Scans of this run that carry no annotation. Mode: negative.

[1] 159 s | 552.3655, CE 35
99.1227: 94
99.9759: 106
112.9849: 138
173.8769: 104
260.9880: 93
340.7964: 91
381.1402: 93
492.3447: 1000
506.2898: 136

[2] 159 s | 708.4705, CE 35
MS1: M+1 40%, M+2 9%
96.9598: 38
663.4485: 41
708.4695: 1000

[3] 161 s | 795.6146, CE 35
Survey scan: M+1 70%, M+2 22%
136.0521: 39
158.9746: 38
262.1161: 28
347.0837: 28
419.3508: 1000
471.3319: 31
514.5506: 30
564.1083: 29
568.7366: 37
569.0380: 31
749.5329: 35
758.1924: 31

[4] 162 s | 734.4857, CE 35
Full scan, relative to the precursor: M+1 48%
96.9594: 27
103.9592: 8
114.9909: 9
142.8923: 9
150.1595: 10
175.9933: 10
220.0978: 11
246.9798: 14
252.1994: 12
362.1003: 13
417.7889: 13
689.4644: 56
734.4855: 1000

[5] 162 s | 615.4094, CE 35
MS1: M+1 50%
90.9831: 181
189.0158: 201
241.1985: 1000
242.1814: 216
246.1134: 187
275.3328: 178
282.9314: 184
285.1874: 733
293.2114: 431
295.2261: 268
319.1752: 326
325.1501: 213
327.1984: 365
329.2144: 476
336.7838: 229
615.4069: 896

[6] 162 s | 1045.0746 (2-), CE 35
162.5659: 192
163.2828: 187
169.1616: 171
173.4007: 597
173.4103: 1000
185.8250: 179
188.8790: 229
188.9349: 205
190.6362: 218
195.4483: 188
221.1477: 204
549.5357: 268
571.9224: 228
609.3015: 305
714.3371: 632
833.2012: 228
889.5110: 798
911.5244: 373
1166.3414: 251
1515.4047: 256

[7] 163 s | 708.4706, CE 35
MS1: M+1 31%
96.9600: 37
136.9424: 15
163.9888: 17
167.8127: 19
167.9745: 17
178.1623: 18
191.0618: 19
420.7065: 20
451.3187: 20
522.9519: 20
534.0620: 23
629.2472: 20
663.4481: 51
708.4695: 1000

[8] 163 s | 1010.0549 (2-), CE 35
173.4077: 1000
279.1096: 56
439.2312: 63
466.2305: 61
551.2696: 263
552.2756: 127
618.3094: 98
633.3133: 79
663.3206: 115
693.3320: 438
693.8328: 126
715.3461: 111
803.8782: 158
824.4822: 119
824.9813: 158
825.8906: 93
854.4925: 474
854.9933: 220
876.5056: 328
877.0058: 206
965.0358: 93
965.5389: 92

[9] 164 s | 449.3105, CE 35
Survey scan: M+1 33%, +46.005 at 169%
152.8238: 836
176.9251: 750
183.9123: 1000
263.0698: 824
433.3666: 933

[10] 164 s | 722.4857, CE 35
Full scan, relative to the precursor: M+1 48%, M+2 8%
96.9598: 36
105.0941: 9
183.9959: 9
417.2452: 11
571.6062: 9
601.1212: 10
677.4633: 56
722.4850: 1000

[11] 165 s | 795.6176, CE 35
93.0288: 78
129.0225: 125
146.9648: 132
309.3865: 155
329.2722: 184
346.8785: 168
408.9014: 170
419.3513: 1000
450.2658: 184
649.3358: 196
759.5591: 306

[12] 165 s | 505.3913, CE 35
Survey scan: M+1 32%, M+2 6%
96.9594: 76
225.1844: 5
505.3911: 1000

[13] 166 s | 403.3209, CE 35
69.9048: 359
227.1714: 333
237.2881: 342
296.3414: 426
322.8178: 369
392.1066: 374
403.3208: 1000

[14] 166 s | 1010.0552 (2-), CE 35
173.4024: 1000
173.4122: 490
439.2281: 161
551.2700: 274
552.2758: 231
582.2849: 178
588.2950: 127
663.3206: 192
663.8236: 260
693.3321: 602
693.8331: 297
715.3454: 163
803.8780: 272
804.3799: 119
824.4791: 159
824.9812: 201
854.4931: 655
854.9946: 461
876.5063: 323
877.0063: 247
965.0360: 218
965.5401: 327

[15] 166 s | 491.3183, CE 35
96.9594: 228
100.9329: 103
100.9389: 15
106.0770: 15
115.9200: 76
158.9745: 89
271.2606: 15
331.2659: 68
365.2881: 14
366.0209: 14
386.9342: 15
387.2712: 31
429.1120: 16
429.4093: 19
431.2605: 39
445.3512: 43
491.3182: 1000

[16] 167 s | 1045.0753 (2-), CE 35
157.0616: 61
167.0490: 61
173.3994: 243
173.4091: 1000
175.6216: 66
184.0188: 57
219.8922: 61
241.0889: 61
270.1478: 61
275.8435: 61
380.7848: 60
523.3500: 75
714.8439: 84
736.3525: 87
824.8827: 98
859.4981: 87
860.0073: 117
889.5118: 238
890.0156: 158
1000.5631: 129
1222.3281: 82

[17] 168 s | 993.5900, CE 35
122.1516: 109
128.1325: 97
129.8299: 92
145.0580: 98
185.7801: 130
200.1289: 126
200.9944: 131
221.1245: 117
221.1529: 174
277.8396: 116
315.6815: 129
395.2419: 1000
442.0442: 134
473.1044: 135
530.0234: 150
560.6978: 162
968.4175: 148

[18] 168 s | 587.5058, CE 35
153.8543: 38
168.8657: 43
255.2318: 1000
348.3174: 51
394.3290: 136
438.3180: 72
451.3206: 118
481.2964: 53
519.3082: 149

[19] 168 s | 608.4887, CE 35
79.9672: 216
154.9451: 220
155.1064: 254
171.1022: 408
209.1180: 328
256.2766: 254
261.0450: 234
294.2140: 270
304.9413: 236
326.1897: 354
327.2158: 269
399.2441: 264
464.4156: 256
489.7894: 243
608.4835: 1000

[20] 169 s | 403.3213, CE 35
96.9598: 470
176.1041: 359
186.9459: 348
238.9200: 396
307.9584: 369
328.8969: 406
357.1555: 495
403.3200: 1000

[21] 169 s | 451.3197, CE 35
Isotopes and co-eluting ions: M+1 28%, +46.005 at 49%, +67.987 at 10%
111.8903: 10
131.0685: 10
153.8613: 9
234.7980: 10
383.3508: 13
405.3371: 26
408.8992: 10
451.3200: 1000

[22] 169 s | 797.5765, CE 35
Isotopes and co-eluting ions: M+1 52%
96.9593: 74
132.0510: 22
142.9154: 21
157.9285: 24
274.1527: 27
375.8498: 30
396.4392: 31
465.3021: 1000
468.7542: 30
526.4210: 34
751.5526: 51
761.5737: 61

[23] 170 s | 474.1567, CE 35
116.8633: 127
133.9647: 146
142.1278: 127
318.6660: 144
321.3466: 135
348.2470: 133
474.1566: 1000

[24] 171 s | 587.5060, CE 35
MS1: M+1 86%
161.8334: 103
166.9999: 109
254.2164: 109
255.2316: 1000
262.0733: 106
336.9554: 111
451.3174: 138
481.2996: 179
519.3085: 213
566.8025: 111

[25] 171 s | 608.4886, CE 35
89.9007: 260
98.0714: 297
136.0681: 235
146.9728: 268
171.1020: 499
214.0987: 310
279.7195: 279
281.7872: 284
327.2171: 459
384.7341: 304
562.2332: 453
604.3400: 297
608.4802: 1000

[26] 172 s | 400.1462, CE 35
89.0919: 230
118.8992: 259
119.9399: 270
130.8341: 234
182.0007: 301
293.6998: 276
359.0892: 263
400.1459: 1000

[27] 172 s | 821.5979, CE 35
101.9870: 512
160.1441: 694
229.2706: 970
275.0611: 862
328.8111: 938
408.4897: 875
559.9941: 872
572.7279: 1000
573.4147: 853

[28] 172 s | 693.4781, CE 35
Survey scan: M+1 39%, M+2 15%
130.0864: 43
168.1130: 40
169.1163: 21
185.1648: 26
186.1233: 39
404.3257: 91
405.3293: 148
411.2589: 27
412.2608: 28
422.3364: 100
423.3399: 202
452.3466: 58
453.3502: 87
648.4761: 1000

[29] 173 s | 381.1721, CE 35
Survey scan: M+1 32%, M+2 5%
66.0910: 8
74.9303: 8
84.9381: 39
86.9236: 8
88.8751: 8
99.9251: 113
100.9329: 68
115.9200: 38
116.9278: 347
127.8932: 8
247.9453: 7
280.8200: 7
305.2949: 12
320.2867: 9
335.3053: 10
335.3297: 13
337.1827: 35
363.1613: 15
369.1720: 14
381.1721: 1000

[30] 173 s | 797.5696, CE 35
95.9686: 170
100.9328: 164
103.9630: 173
154.0739: 241
171.1564: 278
329.0453: 591
377.0067: 236
465.3019: 1000
508.4079: 322
513.1546: 330
526.4199: 360
609.3844: 348
641.2103: 355
659.9280: 378
751.5570: 547
791.5272: 323

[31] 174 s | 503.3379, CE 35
162.0678: 979
191.1067: 292
218.2234: 61
221.0842: 239
242.0084: 58
307.2647: 59
330.7851: 64
345.1756: 62
457.3665: 139
459.3827: 1000

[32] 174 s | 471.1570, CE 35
96.9595: 227
139.0063: 1000
168.9549: 311
243.0813: 257
312.9443: 255
329.8612: 268
339.8993: 228
425.3052: 738
471.1569: 985

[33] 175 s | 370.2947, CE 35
61.9880: 1000
102.1310: 664
153.0313: 675
183.0422: 679
194.9595: 653
217.2499: 743

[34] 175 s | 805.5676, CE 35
94.0185: 119
98.9344: 113
113.9398: 167
113.9446: 141
121.8357: 134
132.0895: 185
139.8382: 168
143.9954: 171
240.0734: 189
337.9489: 230
419.1643: 247
499.9599: 224
572.1148: 245
628.4658: 243
628.5204: 1000
755.3870: 238
760.5619: 559
760.6255: 453
795.9031: 242

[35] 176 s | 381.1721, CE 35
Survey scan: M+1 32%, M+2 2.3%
66.9880: 13
84.9381: 34
99.9251: 121
100.9329: 91
115.9198: 50
116.9278: 443
146.1635: 15
220.0805: 13
233.7505: 13
335.3053: 22
335.3310: 16
337.1815: 41
369.1740: 20
381.1721: 1000

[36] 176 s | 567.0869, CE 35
101.1089: 449
131.9276: 568
151.9224: 492
275.2770: 522
299.0255: 1000

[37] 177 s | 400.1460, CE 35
88.9874: 743
202.1659: 803
322.8076: 1000

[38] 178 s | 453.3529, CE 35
112.9850: 1000
180.9118: 217
180.9724: 243
248.8983: 304
248.9587: 246
316.8862: 169
356.8871: 99
378.9688: 91
391.3929: 711
407.3506: 391
435.3817: 204

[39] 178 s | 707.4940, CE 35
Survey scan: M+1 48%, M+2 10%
130.0876: 78
168.1145: 86
186.1251: 52
199.1817: 27
243.1716: 25
252.2341: 21
312.2664: 40
321.2537: 25
404.3293: 333
422.3400: 351
425.2784: 53
452.3508: 201
661.4293: 22
661.4938: 1000

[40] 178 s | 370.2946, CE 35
68.9953: 1000
315.6675: 748
330.2786: 685
346.4088: 791

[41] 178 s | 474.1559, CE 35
82.9415: 543
119.9401: 465
177.0479: 414
354.0622: 454
408.7966: 502
474.1566: 1000

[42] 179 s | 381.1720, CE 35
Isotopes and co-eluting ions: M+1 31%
78.8799: 25
84.9382: 39
99.9251: 109
100.9328: 83
115.9201: 51
116.9278: 379
171.0644: 27
176.8999: 31
244.8854: 30
337.1821: 34
381.1722: 1000

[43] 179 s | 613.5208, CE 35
91.1248: 112
121.8374: 152
150.8451: 141
281.2473: 1000
282.2663: 119
429.6551: 128
473.8317: 121
485.3997: 165
577.4836: 281

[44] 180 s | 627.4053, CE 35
79.0614: 681
101.9803: 617
136.8859: 632
141.8770: 705
182.0953: 852
200.0283: 769
267.8578: 660
316.7263: 622
383.8282: 731
390.8091: 673
415.8762: 685
491.3196: 1000

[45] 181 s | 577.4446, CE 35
73.0665: 51
183.1382: 315
263.1644: 79
276.3092: 56
373.3477: 73
393.3000: 129
509.3293: 80
515.4823: 867
516.4193: 94
533.4927: 628
559.4717: 1000
573.2753: 54
577.4395: 570

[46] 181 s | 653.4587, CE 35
144.8822: 518
196.8773: 521
352.7599: 475
607.4402: 1000

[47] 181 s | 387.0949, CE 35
81.1096: 797
94.9397: 777
103.9810: 825
123.0980: 943
147.9617: 1000
150.8508: 823

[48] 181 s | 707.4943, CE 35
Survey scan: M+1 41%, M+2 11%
130.0876: 91
168.1145: 83
186.1246: 36
252.2331: 20
312.2661: 25
321.2562: 26
404.3293: 312
418.3453: 25
422.3399: 311
425.2787: 59
436.3570: 46
452.3508: 175
661.4261: 32
661.4937: 1000

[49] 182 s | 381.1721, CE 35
86.9354: 185
116.9281: 358
136.0674: 166
146.9573: 195
163.0283: 179
381.1728: 1000

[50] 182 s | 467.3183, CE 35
80.0855: 171
149.8667: 162
224.1030: 202
253.0824: 196
283.2632: 335
357.9741: 184
371.8277: 219
405.4074: 391
421.2946: 432
421.3614: 329
449.3976: 323
467.3180: 1000

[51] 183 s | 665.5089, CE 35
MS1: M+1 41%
100.9331: 61
193.9505: 37
273.1387: 39
276.2041: 40
381.3453: 57
406.3321: 53
409.3416: 135
419.3255: 65
428.8537: 36
449.3375: 139
467.3462: 124
532.5646: 37
533.4640: 86
537.3892: 106
559.4459: 60
577.3353: 43
577.4554: 66
597.3918: 126
597.4467: 72
608.4274: 40
647.6814: 40
665.5087: 1000

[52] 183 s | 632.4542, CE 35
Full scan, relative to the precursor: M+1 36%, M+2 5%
79.9569: 19
170.8661: 16
176.0713: 15
187.0364: 15
259.2356: 16
279.9455: 17
316.3692: 16
345.2283: 17
350.2351: 146
366.2295: 36
408.2409: 23
456.0455: 16
487.7536: 19
541.3853: 18
632.4543: 1000

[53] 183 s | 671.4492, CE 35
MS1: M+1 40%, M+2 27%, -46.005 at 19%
130.0867: 100
152.1986: 64
165.0381: 67
196.8658: 73
276.1839: 74
392.3269: 271
410.3376: 309
411.2611: 71
440.3488: 100
451.3277: 72
477.9391: 76
537.5961: 68
564.8480: 86
635.4733: 1000
647.0092: 76
671.4504: 656

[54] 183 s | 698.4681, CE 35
81.9183: 154
404.7608: 143
478.7053: 161
526.1347: 133
662.4977: 1000
698.4741: 666

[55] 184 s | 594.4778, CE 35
109.8422: 873
242.0139: 944
308.1833: 942
396.8734: 949
451.8843: 1000

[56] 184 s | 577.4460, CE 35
81.9309: 92
89.9191: 86
96.0945: 108
108.8484: 77
175.9382: 99
244.9697: 95
292.1607: 88
298.8060: 88
304.9127: 175
336.0939: 99
487.4181: 94
515.4814: 883
533.4920: 898
559.4708: 1000
577.4417: 238

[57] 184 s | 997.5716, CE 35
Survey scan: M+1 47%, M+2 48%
98.8710: 22
99.0227: 20
105.0012: 24
135.9392: 35
172.1074: 49
190.0614: 45
203.0812: 57
212.9432: 37
214.1184: 48
215.0813: 65
276.1681: 44
418.2076: 162
536.2510: 75
606.2174: 52
640.4417: 46
677.3265: 107
784.2817: 51
815.7834: 55
899.5681: 61
917.5709: 422
961.5974: 1000
997.5761: 68

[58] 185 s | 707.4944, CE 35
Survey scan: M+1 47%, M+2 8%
130.0876: 78
168.1146: 61
186.1251: 56
266.2503: 20
298.2498: 27
321.2561: 21
404.3294: 107
411.2631: 37
418.3451: 187
422.3401: 115
436.3558: 194
452.3510: 39
466.3669: 112
661.4937: 1000

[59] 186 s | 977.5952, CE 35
115.0813: 85
128.9921: 83
139.0622: 104
162.8625: 123
277.1788: 167
570.6848: 132
655.4189: 1000
673.7344: 135
684.1758: 144
789.6264: 135

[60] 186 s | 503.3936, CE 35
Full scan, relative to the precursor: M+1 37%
99.1127: 681
112.9909: 569
118.9728: 582
130.0122: 702
212.0818: 605
215.1271: 627
274.3031: 561
333.8771: 661
427.4026: 576
457.3310: 1000

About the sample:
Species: Homo sapiens
MS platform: Obitrap ID-X Tribrid
Sample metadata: method: HILIC, negative ESI, metabolomics; material: tibial bone; decomposition stage: Skeletonised; clinical group: deceased body donor; time: 872 days post-mortem
Study: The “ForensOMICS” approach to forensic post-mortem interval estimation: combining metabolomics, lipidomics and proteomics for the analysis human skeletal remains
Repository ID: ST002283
